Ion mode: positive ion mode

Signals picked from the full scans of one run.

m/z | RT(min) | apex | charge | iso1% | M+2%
597.516 | 17.56 | 1.7e2 | - | - | -
618.590 | 17.56 | 1.5e2 | - | - | -
634.613 | 17.56 | 1.5e2 | - | - | -
496.449 | 17.56 | 1.3e2 | - | - | -
574.518 | 17.56 | 1.2e2 | - | - | -
535.491 | 17.56 | 1.2e2 | - | - | -
552.517 | 17.56 | 2.4e2 | - | - | -
594.586 | 17.56 | 1.8e2 | - | - | -
548.509 | 17.56 | 1.4e2 | - | - | -
524.510 | 17.56 | 1.4e2 | - | - | -
642.559 | 17.56 | 1.3e2 | - | - | -
519.459 | 17.56 | 1.2e2 | - | - | -
566.543 | 17.57 | 2.3e2 | - | - | -
102.128 | 17.57 | 2.0e2 | - | - | -
602.539 | 17.57 | 1.8e2 | - | - | -
570.470 | 17.58 | 1.7e2 | - | - | -
632.599 | 17.58 | 1.6e2 | - | - | -
615.515 | 17.58 | 1.5e2 | - | - | -
607.565 | 17.58 | 1.3e2 | - | - | -
698.609 | 17.58 | 1.2e2 | - | - | -
522.489 | 17.59 | 1.7e2 | - | - | -
513.421 | 17.60 | 2.0e2 | 1 | 38 | -
469.396 | 17.60 | 1.7e2 | - | - | -
529.428 | 17.60 | 1.6e2 | - | - | -
508.467 | 17.60 | 1.5e2 | - | - | -
146.981 | 17.61 | 3.5e2 | - | - | -
636.636 | 17.61 | 1.6e2 | - | - | -
401.289 | 17.62 | 2.2e2 | - | - | -
445.322 | 17.62 | 2.1e2 | - | - | -
357.262 | 17.62 | 2.1e2 | 1 | 24 | -
576.544 | 17.62 | 1.5e2 | - | - | -
273.169 | 17.62 | 1.2e2 | - | - | -
487.376 | 17.63 | 1.4e2 | - | - | -
487.387 | 17.66 | 1.3e2 | - | - | -
777.241 | 17.66 | 1.6e2 | - | - | -
776.241 | 17.66 | 1.6e2 | - | - | -
790.257 | 17.66 | 1.5e2 | 1 | 63 | -
508.472 | 17.66 | 1.4e2 | - | - | -
791.255 | 17.66 | 1.2e2 | - | - | -
557.465 | 17.67 | 1.5e2 | - | - | -
